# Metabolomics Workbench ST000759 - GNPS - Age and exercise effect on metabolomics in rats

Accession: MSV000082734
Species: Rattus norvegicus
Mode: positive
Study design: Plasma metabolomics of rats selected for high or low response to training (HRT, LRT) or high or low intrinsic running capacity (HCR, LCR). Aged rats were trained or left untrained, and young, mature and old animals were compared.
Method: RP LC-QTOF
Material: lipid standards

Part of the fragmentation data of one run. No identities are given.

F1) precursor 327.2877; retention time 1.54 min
|mass/charge|Relative|
|-----|-----|
|80.9724|7|
|98.9854|100|
|146.9182|6|
|152.0611|22|
|153.0681|6|
|153.0762|9|
|168.0572|6|
|174.9928|79|
|206.9763|6|
|215.0179|23|
|228.0974|7|
|233.0354|14|
|250.9979|51|
|251.0435|15|

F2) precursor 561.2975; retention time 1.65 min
|mass/charge|Relative|
|-----|-----|
|59.0629|11|
|88.1098|1|
|440.9606|1|
|443.1732|1|
|443.1967|1|
|499.2039|7|
|499.2438|1|
|500.9396|1|
|501.0423|1|
|501.1013|1|
|501.1109|3|
|503.2246|1|
|543.0223|1|
|561.2936|100|

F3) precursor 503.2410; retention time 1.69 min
|mass/charge|Relative|
|-----|-----|
|105.0696|14|
|119.0514|3|
|119.0871|21|
|173.1014|3|
|256.9625|8|
|263.1202|3|
|293.1033|4|
|294.9063|4|
|339.0033|5|
|369.1800|9|
|380.8809|5|
|383.0048|5|
|442.9787|7|
|503.2463|100|

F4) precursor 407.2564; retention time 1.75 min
|mass/charge|Relative|
|-----|-----|
|155.0107|29|
|214.9464|9|
|222.8835|13|
|224.0629|10|
|240.9642|11|
|241.0556|10|
|282.0564|13|
|282.9417|10|
|286.9175|30|
|286.9760|19|
|302.8994|14|
|344.9613|10|
|346.9791|17|
|407.2575|100|

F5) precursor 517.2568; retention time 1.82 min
|mass/charge|Relative|
|-----|-----|
|119.0860|32|
|131.0163|3|
|133.0622|9|
|197.0738|4|
|328.2961|4|
|332.8614|4|
|352.8679|4|
|383.1942|6|
|396.9279|6|
|458.3084|7|
|466.0450|34|
|482.0665|12|
|482.0945|4|
|517.2570|100|

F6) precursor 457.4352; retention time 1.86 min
|mass/charge|Relative|
|-----|-----|
|59.0632|8|
|88.0804|9|
|88.1123|88|
|100.1143|4|
|296.2894|3|
|323.2190|20|
|328.2922|22|
|397.3045|11|
|399.2565|11|
|423.2497|8|
|439.2065|4|
|440.2700|12|
|440.2869|12|
|457.4352|100|

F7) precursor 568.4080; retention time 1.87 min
|mass/charge|Relative|
|-----|-----|
|104.1077|2|
|184.0731|12|
|492.3440|7|
|510.3557|100|
|568.4098|14|

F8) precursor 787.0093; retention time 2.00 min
|mass/charge|Relative|
|-----|-----|
|104.1071|2|
|473.2653|25|
|532.3384|100|
|533.3372|3|
|787.0076|27|

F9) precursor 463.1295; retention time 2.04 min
|mass/charge|Relative|
|-----|-----|
|149.0449|9|
|207.0317|45|
|223.0641|60|
|248.9865|6|
|265.0180|11|
|266.9962|9|
|281.0507|100|
|297.0834|40|
|341.0211|4|
|355.0686|28|
|371.1021|32|
|429.0894|5|
|445.1280|9|
|463.1362|20|

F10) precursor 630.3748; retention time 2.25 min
|mass/charge|Relative|
|-----|-----|
|100.1160|6|
|281.0435|5|
|355.0844|8|
|504.9688|10|
|527.2200|10|
|531.2739|14|
|595.1429|4|
|630.3810|100|

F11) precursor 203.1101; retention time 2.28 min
|mass/charge|Relative|
|-----|-----|
|82.9993|100|
|101.0093|55|
|101.9495|11|
|102.0941|19|
|102.1307|7|
|123.0860|13|
|128.9523|13|
|142.9361|6|
|143.0164|23|
|143.0557|89|
|146.0749|7|
|161.0885|15|
|185.0924|10|
|203.1104|60|

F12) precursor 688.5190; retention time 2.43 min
|mass/charge|Relative|
|-----|-----|
|89.0597|2|
|133.0864|3|
|177.1118|3|
|221.1366|1|
|227.1269|2|
|397.2192|6|
|415.2311|5|
|415.2460|1|
|459.2869|1|
|483.3666|6|
|503.3060|15|
|653.4581|10|
|671.4816|5|
|688.5171|100|

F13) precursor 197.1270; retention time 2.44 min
|mass/charge|Relative|
|-----|-----|
|95.0557|3|
|113.0367|20|
|137.9062|4|
|141.0885|4|
|152.9318|13|
|155.0779|13|
|197.1306|100|

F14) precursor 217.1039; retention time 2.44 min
|mass/charge|Relative|
|-----|-----|
|54.9868|5|
|98.9764|41|
|155.0717|8|
|157.0107|11|
|157.0248|5|
|217.1054|100|

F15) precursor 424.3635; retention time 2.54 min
|mass/charge|Relative|
|-----|-----|
|71.0908|4|
|88.1162|3|
|89.0611|9|
|133.0876|15|
|149.0220|5|
|177.1104|10|
|195.1291|3|
|239.1493|78|
|325.2717|3|
|364.0045|8|
|407.2809|3|
|407.3297|38|
|407.3532|5|
|424.3630|100|

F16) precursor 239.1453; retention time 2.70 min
|mass/charge|Relative|
|-----|-----|
|59.0517|4|
|84.0823|7|
|88.1100|4|
|105.0343|21|
|110.0211|4|
|117.0954|4|
|127.0446|7|
|152.0673|11|
|155.0532|12|
|163.0758|40|
|169.1028|5|
|181.0884|7|
|197.0912|13|
|239.1418|100|

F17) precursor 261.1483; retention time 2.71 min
|mass/charge|Relative|
|-----|-----|
|98.9780|100|
|99.9775|6|
|99.9867|26|
|139.0081|37|
|140.0032|31|
|140.9913|4|
|141.0398|46|
|142.0852|9|
|160.0354|56|
|178.0632|15|
|201.0128|18|
|201.0548|36|
|201.0952|9|

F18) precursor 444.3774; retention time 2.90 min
|mass/charge|Relative|
|-----|-----|
|59.0635|38|
|102.1272|2|
|121.0696|2|
|175.9194|3|
|185.1172|3|
|217.9633|4|
|311.2859|2|
|311.2953|4|
|315.1815|5|
|323.9601|4|
|340.0206|2|
|427.3069|10|
|427.3801|2|
|444.3815|100|

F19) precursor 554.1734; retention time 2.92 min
|mass/charge|Relative|
|-----|-----|
|73.0484|3|
|207.0321|12|
|223.0635|27|
|266.9988|22|
|281.0506|23|
|297.0814|5|
|341.0169|4|
|355.0697|76|
|371.1013|100|
|429.0866|2|
|445.1183|3|
|519.1387|5|
|537.1486|9|
|554.1733|31|

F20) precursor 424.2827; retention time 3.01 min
|mass/charge|Relative|
|-----|-----|
|89.0616|6|
|96.9943|3|
|133.0874|6|
|177.1084|5|
|222.1218|3|
|237.1487|22|
|239.1481|48|
|259.9892|2|
|266.1544|9|
|304.1065|2|
|325.2818|4|
|407.3362|19|
|422.2596|9|
|424.2800|100|

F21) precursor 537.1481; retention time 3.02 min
|mass/charge|Relative|
|-----|-----|
|149.0479|4|
|207.0320|17|
|223.0645|25|
|267.0004|32|
|281.0500|29|
|282.0615|17|
|355.0676|100|
|355.9064|5|
|371.0996|72|
|372.9343|5|
|412.8470|7|
|432.8661|7|
|476.9948|12|
|503.1035|4|

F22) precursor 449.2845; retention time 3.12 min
|mass/charge|Relative|
|-----|-----|
|59.0632|100|
|104.9927|12|
|315.2206|4|
|350.3446|3|
|356.0782|5|
|367.2834|81|
|389.2661|21|
|449.2793|33|

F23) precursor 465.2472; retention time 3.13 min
|mass/charge|Relative|
|-----|-----|
|74.0990|17|
|391.2101|17|
|405.2284|22|
|430.0935|13|
|465.2442|100|

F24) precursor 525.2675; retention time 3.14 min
|mass/charge|Relative|
|-----|-----|
|213.0014|12|
|367.2828|4|
|391.2166|24|
|405.2255|3|
|465.2480|100|
|525.2700|31|

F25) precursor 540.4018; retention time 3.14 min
|mass/charge|Relative|
|-----|-----|
|88.1126|66|
|89.0594|2|
|133.0860|4|
|223.0577|6|
|327.1925|35|
|367.2790|10|
|372.9608|2|
|400.9806|26|
|406.1819|16|
|420.2299|11|
|480.2229|87|
|505.0862|25|
|523.1603|3|
|540.3975|100|

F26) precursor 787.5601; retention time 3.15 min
|mass/charge|Relative|
|-----|-----|
|309.2094|23|
|383.2489|7|
|397.2934|4|
|401.2573|6|
|443.2657|90|
|635.4902|7|
|653.5011|8|
|727.5392|36|
|787.5593|100|

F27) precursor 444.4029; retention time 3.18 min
|mass/charge|Relative|
|-----|-----|
|59.0630|100|
|83.0865|4|
|100.1128|40|
|185.1166|3|
|309.2100|30|
|310.2126|89|
|315.1815|7|
|324.2301|6|
|366.2245|3|
|384.2485|12|
|399.2461|3|
|426.2468|3|
|427.3052|9|
|427.3740|6|

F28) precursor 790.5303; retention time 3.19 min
|mass/charge|Relative|
|-----|-----|
|309.2101|14|
|383.2399|5|
|399.2542|2|
|401.2619|2|
|413.2716|1|
|444.2601|1|
|445.2774|3|
|446.2414|55|
|653.4924|2|
|727.5135|1|
|727.5503|2|
|728.5444|5|
|730.4106|1|
|790.5316|100|

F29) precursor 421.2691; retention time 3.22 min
|mass/charge|Relative|
|-----|-----|
|112.9989|22|
|169.0267|100|
|240.9816|5|
|256.9246|3|
|256.9653|4|
|257.0017|24|
|275.0072|5|
|300.9957|5|
|316.9122|3|
|321.1385|4|
|326.0380|4|
|338.9661|3|
|338.9741|4|
|421.2753|94|

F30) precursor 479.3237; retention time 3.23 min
|mass/charge|Relative|
|-----|-----|
|59.0625|4|
|88.1138|100|
|89.1160|23|
|479.3240|18|

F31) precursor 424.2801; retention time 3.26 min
|mass/charge|Relative|
|-----|-----|
|89.0625|7|
|133.0848|12|
|177.1084|4|
|236.1375|5|
|237.1488|53|
|239.1491|51|
|266.1450|4|
|266.1536|5|
|303.9581|6|
|310.1474|5|
|325.2802|3|
|407.2373|4|
|407.3405|25|
|424.2792|100|

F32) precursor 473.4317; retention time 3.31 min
|mass/charge|Relative|
|-----|-----|
|88.1135|24|
|301.1398|4|
|413.2650|100|
|473.4277|24|

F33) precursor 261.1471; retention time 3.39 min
|mass/charge|Relative|
|-----|-----|
|88.1090|31|
|98.9751|91|
|99.9815|17|
|139.0024|25|
|140.0035|19|
|140.9600|15|
|140.9821|20|
|141.0390|100|
|160.0415|16|
|200.9988|18|
|201.0529|18|
|201.0699|24|
|201.0848|20|
|201.1035|53|

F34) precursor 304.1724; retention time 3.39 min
|mass/charge|Relative|
|-----|-----|
|69.0347|3|
|88.1132|5|
|111.1157|4|
|113.0607|100|
|127.0761|3|
|138.9741|7|
|183.9487|15|
|183.9870|25|
|199.9025|17|
|244.0057|33|
|269.1274|6|
|269.1354|10|
|287.1167|12|
|304.1767|85|

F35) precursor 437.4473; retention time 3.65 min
|mass/charge|Relative|
|-----|-----|
|88.1130|26|
|149.0225|81|
|150.0267|31|
|167.0342|11|
|168.0381|7|
|256.9661|9|
|262.1490|6|
|279.1596|6|
|280.1635|11|
|350.3408|6|
|377.1910|4|
|391.2867|13|
|392.2874|100|
|437.4475|25|

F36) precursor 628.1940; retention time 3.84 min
|mass/charge|Relative|
|-----|-----|
|207.0319|8|
|223.0634|26|
|241.0739|3|
|266.9988|23|
|281.0502|22|
|297.0830|8|
|341.0171|19|
|355.0692|97|
|371.1008|100|
|429.0872|17|
|445.1192|29|
|593.1550|8|
|611.1649|6|
|628.1927|64|

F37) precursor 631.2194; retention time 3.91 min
|mass/charge|Relative|
|-----|-----|
|223.0619|25|
|224.0648|20|
|355.0690|35|
|356.0688|73|
|357.0685|82|
|358.0681|95|
|371.0993|39|
|372.0997|78|
|373.0981|88|
|374.0998|100|
|432.0871|25|
|448.1163|45|
|596.1539|26|
|614.1672|20|

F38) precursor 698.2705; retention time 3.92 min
|mass/charge|Relative|
|-----|-----|
|88.0787|7|
|88.1121|21|
|429.1037|11|
|593.9788|10|
|663.1912|14|
|698.2802|100|

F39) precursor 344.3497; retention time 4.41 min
|mass/charge|Relative|
|-----|-----|
|98.9863|4|
|152.0618|3|
|153.0720|2|
|168.0548|1|
|174.9917|5|
|215.0272|3|
|228.0971|2|
|233.0322|4|
|250.9974|4|
|327.0069|14|
|327.0771|46|
|327.1228|1|
|327.2056|2|
|344.3495|100|

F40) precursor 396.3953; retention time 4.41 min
|mass/charge|Relative|
|-----|-----|
|59.0628|100|
|88.1109|2|
|338.3462|2|
|396.3930|69|

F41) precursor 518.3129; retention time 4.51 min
|mass/charge|Relative|
|-----|-----|
|88.1117|3|
|100.1118|9|
|180.9803|17|
|360.3223|63|
|421.3414|4|
|458.2847|19|
|458.3702|2|
|474.2383|5|
|500.2659|3|
|518.3093|100|

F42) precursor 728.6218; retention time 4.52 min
|mass/charge|Relative|
|-----|-----|
|71.0867|2|
|113.1332|2|
|149.0243|31|
|167.0331|10|
|261.1476|5|
|279.1605|12|
|391.2846|100|

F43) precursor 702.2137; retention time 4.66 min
|mass/charge|Relative|
|-----|-----|
|207.0319|4|
|223.0639|12|
|266.9993|11|
|281.0504|17|
|297.0819|9|
|315.0941|3|
|341.0175|26|
|355.0687|60|
|371.1004|51|
|429.0881|37|
|445.1193|36|
|519.1370|3|
|667.1763|11|
|702.2122|100|

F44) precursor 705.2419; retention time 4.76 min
|mass/charge|Relative|
|-----|-----|
|355.0705|57|
|356.0710|96|
|357.0683|100|
|358.0686|85|
|372.1013|81|
|373.0989|95|
|374.0997|75|
|430.0885|58|
|431.0880|67|
|432.0871|91|
|446.1216|54|
|447.1186|62|
|448.1187|78|
|670.1732|60|

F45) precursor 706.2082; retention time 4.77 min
|mass/charge|Relative|
|-----|-----|
|343.0146|10|
|357.0684|23|
|358.0685|9|
|359.0664|11|
|373.0995|21|
|374.0998|9|
|375.0978|11|
|431.0882|15|
|432.0881|8|
|433.0840|12|
|447.1189|13|
|449.1178|12|
|671.1691|11|
|706.2098|100|

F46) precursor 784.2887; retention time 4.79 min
|mass/charge|Relative|
|-----|-----|
|83.0882|1|
|100.1129|14|
|135.0621|2|
|460.9523|6|
|522.9662|5|
|599.0333|1|
|611.0381|17|
|661.0539|2|
|673.0618|3|
|677.0812|3|
|689.0922|3|
|749.1218|2|
|767.1412|2|
|784.2908|100|

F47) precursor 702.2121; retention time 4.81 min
|mass/charge|Relative|
|-----|-----|
|207.0311|4|
|223.0634|11|
|266.9989|10|
|281.0507|14|
|297.0834|8|
|341.0183|25|
|355.0701|53|
|371.1003|48|
|429.0885|35|
|445.1192|34|
|519.1368|4|
|667.1779|11|
|685.1857|3|
|702.2108|100|

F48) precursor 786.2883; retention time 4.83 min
|mass/charge|Relative|
|-----|-----|
|135.0647|19|
|461.9458|18|
|462.9376|8|
|462.9546|11|
|524.9609|14|
|601.0458|11|
|612.0336|27|
|613.0345|100|
|675.0538|17|
|691.0541|14|
|691.0869|16|
|751.1190|19|
|769.1370|11|
|786.2908|78|

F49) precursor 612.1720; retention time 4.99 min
|mass/charge|Relative|
|-----|-----|
|207.0323|22|
|223.0695|13|
|281.0511|100|
|297.0787|30|
|299.0606|18|
|326.9764|19|
|355.0694|95|
|371.0956|40|
|400.9869|15|
|457.0060|13|
|487.0543|28|
|505.0788|23|
|549.8867|20|
|612.1793|92|

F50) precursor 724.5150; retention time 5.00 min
|mass/charge|Relative|
|-----|-----|
|100.1113|10|
|135.0660|3|
|197.0793|2|
|334.1886|2|
|413.2581|4|
|462.9456|1|
|539.0739|3|
|620.8129|4|
|625.4230|6|
|644.4854|3|
|664.2477|9|
|664.4537|2|
|707.2579|3|
|724.5084|100|

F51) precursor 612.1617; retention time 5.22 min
|mass/charge|Relative|
|-----|-----|
|207.0335|11|
|223.0632|22|
|266.9988|6|
|281.0511|100|
|297.0821|52|
|299.0615|7|
|355.0691|66|
|371.1009|5|
|373.0820|7|
|505.0810|2|
|595.1342|22|
|612.1624|63|

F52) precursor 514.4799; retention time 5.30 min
|mass/charge|Relative|
|-----|-----|
|88.1137|79|
|133.0859|2|
|328.2032|5|
|329.2092|7|
|413.2657|25|
|514.4839|100|

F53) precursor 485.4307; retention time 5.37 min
|mass/charge|Relative|
|-----|-----|
|59.0631|45|
|88.1117|5|
|485.4313|100|

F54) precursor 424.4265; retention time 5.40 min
|mass/charge|Relative|
|-----|-----|
|59.0635|41|
|88.1157|4|
|89.0606|9|
|98.0931|5|
|133.0867|26|
|239.1466|100|
|279.1557|3|
|325.2838|9|
|339.1569|9|
|407.3346|51|
|424.4290|48|

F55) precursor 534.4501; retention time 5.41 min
|mass/charge|Relative|
|-----|-----|
|88.1131|43|
|143.1228|5|
|143.1524|3|
|534.4438|100|

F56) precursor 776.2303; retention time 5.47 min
|mass/charge|Relative|
|-----|-----|
|223.0638|8|
|266.9994|9|
|281.0515|23|
|297.0826|8|
|341.0183|21|
|355.0705|48|
|371.1018|49|
|415.0374|4|
|429.0892|27|
|445.1203|28|
|503.1071|19|
|519.1387|6|
|741.1945|20|
|776.2314|100|

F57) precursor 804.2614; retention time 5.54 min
|mass/charge|Relative|
|-----|-----|
|371.0995|1|
|413.2660|16|
|414.2708|16|
|445.1115|2|
|503.1103|1|
|741.1970|1|
|804.2620|100|

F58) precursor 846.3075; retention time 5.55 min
|mass/charge|Relative|
|-----|-----|
|88.1135|25|
|135.0769|1|
|281.0460|1|
|355.0773|3|
|429.0852|1|
|522.9750|3|
|653.1080|3|
|673.0386|3|
|811.2287|5|
|846.3018|100|

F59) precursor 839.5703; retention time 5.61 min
|mass/charge|Relative|
|-----|-----|
|449.3588|3|
|579.5338|100|
|822.5460|11|
|839.5736|17|

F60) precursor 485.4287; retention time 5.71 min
|mass/charge|Relative|
|-----|-----|
|59.0626|38|
|88.1202|7|
|102.1355|8|
|256.2606|9|
|259.0108|9|
|397.2780|7|
|485.4299|100|

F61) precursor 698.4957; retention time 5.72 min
|mass/charge|Relative|
|-----|-----|
|105.0732|1|
|129.0519|2|
|267.2678|2|
|332.9103|2|
|413.3204|10|
|529.3860|3|
|533.3814|3|
|547.3918|3|
|653.4261|6|
|653.4411|16|
|681.4252|4|
|681.4633|5|
|681.4905|1|
|698.5015|100|

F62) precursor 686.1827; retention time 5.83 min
|mass/charge|Relative|
|-----|-----|
|207.0316|4|
|223.0641|6|
|266.9989|10|
|281.0495|11|
|297.0830|4|
|341.0177|8|
|355.0698|60|
|371.1010|50|
|373.0856|3|
|429.0885|9|
|431.0830|3|
|445.1223|5|
|579.1079|1|
|686.1846|100|

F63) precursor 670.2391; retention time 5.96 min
|mass/charge|Relative|
|-----|-----|
|207.0331|4|
|221.0839|7|
|223.0606|3|
|266.9998|14|
|281.0525|14|
|297.0869|3|
|341.0173|8|
|355.0699|100|
|371.0993|24|
|429.0873|10|
|445.1228|11|
|577.1259|10|
|593.1561|33|
|670.2421|99|

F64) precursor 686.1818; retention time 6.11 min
|mass/charge|Relative|
|-----|-----|
|207.0332|6|
|223.0623|14|
|265.0192|2|
|266.9990|8|
|281.0516|31|
|297.0813|12|
|341.0213|8|
|355.0691|76|
|371.1006|37|
|373.0833|5|
|429.0880|16|
|447.0938|2|
|669.1464|3|
|686.1784|100|

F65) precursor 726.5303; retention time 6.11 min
|mass/charge|Relative|
|-----|-----|
|119.0869|11|
|335.1244|1|
|336.1277|2|
|413.2707|1|
|413.3238|3|
|414.2648|5|
|547.4001|2|
|681.4748|28|
|681.5076|1|
|726.5246|100|

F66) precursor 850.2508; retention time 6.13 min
|mass/charge|Relative|
|-----|-----|
|223.0631|5|
|266.9987|8|
|281.0508|16|
|297.0822|5|
|341.0175|17|
|355.0695|58|
|371.1004|43|
|429.0880|23|
|445.1194|26|
|503.1057|8|
|519.1375|5|
|577.1222|4|
|815.2112|23|
|850.2464|100|

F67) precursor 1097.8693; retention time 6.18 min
|mass/charge|Relative|
|-----|-----|
|556.5130|7|
|680.4709|4|
|680.4978|13|
|680.5270|2|
|739.5720|100|
|740.5825|3|
|1097.8613|80|

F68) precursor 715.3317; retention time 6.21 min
|mass/charge|Relative|
|-----|-----|
|59.0633|9|
|155.0080|38|
|177.1161|21|
|184.0769|52|
|267.0069|25|
|325.2698|28|
|355.0648|44|
|413.2721|47|
|430.0880|100|
|578.0424|56|
|697.5316|41|
|698.5607|41|
|715.3351|41|

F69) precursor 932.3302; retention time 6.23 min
|mass/charge|Relative|
|-----|-----|
|100.1124|7|
|135.0625|2|
|596.9990|3|
|608.9847|7|
|670.9879|5|
|736.5554|2|
|737.0669|4|
|747.0743|4|
|751.1008|3|
|759.0773|19|
|825.1330|3|
|837.0742|2|
|872.4608|2|
|932.3292|100|

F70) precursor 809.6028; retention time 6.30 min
|mass/charge|Relative|
|-----|-----|
|59.0633|3|
|184.0743|5|
|451.2164|4|
|452.2134|2|
|579.5319|7|
|721.4689|6|
|722.4778|67|
|724.5933|3|
|724.6130|3|
|739.5596|2|
|764.5280|3|
|764.5460|4|
|806.9192|3|
|809.5910|100|

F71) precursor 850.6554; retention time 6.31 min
|mass/charge|Relative|
|-----|-----|
|355.0674|5|
|371.1025|2|
|445.1209|4|
|579.5292|7|
|680.5041|3|
|730.4283|5|
|734.4526|2|
|734.4901|3|
|739.5715|5|
|789.4883|8|
|790.4950|100|
|815.1918|2|
|850.6508|29|

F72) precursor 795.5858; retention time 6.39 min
|mass/charge|Relative|
|-----|-----|
|579.5328|100|
|778.5555|14|
|795.5781|11|

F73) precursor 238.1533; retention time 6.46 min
|mass/charge|Relative|
|-----|-----|
|73.0294|3|
|88.1141|57|
|112.0483|4|
|154.0991|19|
|159.0386|43|
|221.1458|17|
|238.1514|100|

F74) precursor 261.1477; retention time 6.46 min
|mass/charge|Relative|
|-----|-----|
|98.9753|100|
|141.0399|29|
|158.9933|31|
|159.9709|41|
|201.0898|58|

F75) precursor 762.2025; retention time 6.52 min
|mass/charge|Relative|
|-----|-----|
|184.0746|12|
|223.0605|5|
|267.0020|5|
|282.0525|6|
|343.0160|7|
|355.0696|21|
|356.0685|7|
|357.0676|13|
|371.0978|11|
|372.1059|9|
|373.0982|19|
|431.0858|7|
|447.1214|7|
|762.1947|100|

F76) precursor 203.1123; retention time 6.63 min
|mass/charge|Relative|
|-----|-----|
|55.0556|8|
|82.9977|100|
|101.0081|54|
|101.9531|11|
|102.1306|3|
|123.0767|12|
|125.0062|9|
|143.0546|72|
|143.0805|10|
|161.0984|10|
|203.1085|44|

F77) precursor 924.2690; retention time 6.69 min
|mass/charge|Relative|
|-----|-----|
|223.0635|3|
|266.9992|5|
|281.0513|10|
|297.0820|3|
|341.0186|13|
|355.0706|36|
|371.1017|34|
|429.0892|31|
|445.1201|22|
|503.1077|5|
|519.1385|5|
|651.1459|2|
|889.2308|19|
|924.2685|100|

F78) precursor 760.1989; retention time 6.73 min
|mass/charge|Relative|
|-----|-----|
|207.0332|2|
|223.0639|6|
|266.9994|9|
|281.0519|11|
|297.0829|3|
|341.0186|12|
|355.0710|52|
|371.1020|57|
|373.0815|1|
|429.0885|21|
|445.1205|19|
|447.0986|2|
|760.2013|100|

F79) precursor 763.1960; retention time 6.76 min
|mass/charge|Relative|
|-----|-----|
|223.0657|4|
|281.0541|4|
|283.0453|4|
|355.0720|12|
|356.0711|12|
|357.0682|17|
|358.0699|10|
|371.1021|11|
|372.1016|16|
|373.1010|19|
|374.0992|10|
|430.0884|4|
|431.0877|4|
|763.2004|100|

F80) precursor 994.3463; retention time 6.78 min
|mass/charge|Relative|
|-----|-----|
|59.0695|1|
|88.1126|16|
|209.0825|1|
|670.9475|1|
|671.0151|3|
|821.0870|15|
|824.5352|6|
|932.4630|5|
|934.3693|17|
|934.4509|2|
|959.2296|3|
|959.2623|23|
|977.2799|6|
|994.3568|100|

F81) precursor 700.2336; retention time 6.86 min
|mass/charge|Relative|
|-----|-----|
|223.0616|8|
|281.0479|11|
|341.0249|22|
|355.0735|36|
|371.0967|15|
|429.0973|14|
|445.1205|25|
|537.4877|13|
|579.5334|13|
|580.5021|4|
|580.5371|61|
|601.5028|15|
|602.5195|100|
|700.2250|48|

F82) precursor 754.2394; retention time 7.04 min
|mass/charge|Relative|
|-----|-----|
|102.1268|2|
|221.0823|8|
|266.9893|2|
|267.0107|5|
|355.0715|32|
|400.9893|10|
|574.5127|10|
|574.5320|7|
|575.5339|7|
|579.5380|10|
|650.4455|8|
|650.5039|5|
|671.2577|10|
|754.2412|100|

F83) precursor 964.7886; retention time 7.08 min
|mass/charge|Relative|
|-----|-----|
|413.2654|17|
|574.5157|100|
|964.7900|48|

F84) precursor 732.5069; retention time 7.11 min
|mass/charge|Relative|
|-----|-----|
|391.2137|10|
|416.2425|32|
|547.3167|2|
|547.3439|4|
|574.5154|7|
|654.4773|4|
|672.4842|100|

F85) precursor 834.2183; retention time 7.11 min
|mass/charge|Relative|
|-----|-----|
|223.0700|1|
|266.9951|4|
|281.0486|6|
|281.0675|2|
|297.0829|3|
|341.0168|10|
|355.0688|28|
|371.1005|23|
|415.0364|3|
|429.0893|16|
|445.1221|12|
|474.9974|1|
|503.1101|1|
|834.2196|100|

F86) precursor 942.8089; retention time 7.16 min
|mass/charge|Relative|
|-----|-----|
|264.2697|12|
|282.2863|3|
|516.4963|3|
|516.5176|5|
|534.5237|100|
|552.5348|44|
|574.5156|3|
|575.5189|3|
|630.2978|3|
|725.4879|2|
|784.5624|5|
|784.6014|3|
|942.8191|4|

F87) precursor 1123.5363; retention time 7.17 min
|mass/charge|Relative|
|-----|-----|
|143.1132|8|
|184.0711|10|
|574.5086|10|
|574.5289|17|
|733.5468|23|
|742.5133|12|
|742.5325|27|
|762.5755|55|
|762.6086|64|
|784.5803|100|
|786.5612|4|
|1063.4960|32|
|1093.5293|5|

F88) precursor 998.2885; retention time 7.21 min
|mass/charge|Relative|
|-----|-----|
|223.0631|2|
|266.9989|4|
|281.0511|11|
|297.0823|3|
|341.0181|12|
|355.0701|31|
|371.1014|35|
|415.0368|2|
|429.0889|27|
|445.1201|23|
|503.1077|14|
|519.1385|5|
|963.2507|21|
|998.2867|100|

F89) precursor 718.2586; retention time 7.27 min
|mass/charge|Relative|
|-----|-----|
|184.0757|100|

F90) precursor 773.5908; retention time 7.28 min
|mass/charge|Relative|
|-----|-----|
|184.0737|16|
|579.5236|8|
|601.5173|9|
|725.4977|9|
|725.5178|11|
|762.5978|100|
|773.5859|17|

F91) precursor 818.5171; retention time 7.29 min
|mass/charge|Relative|
|-----|-----|
|445.2068|6|
|488.2435|2|
|506.2563|4|
|715.4685|16|
|758.5015|100|
|818.5195|29|
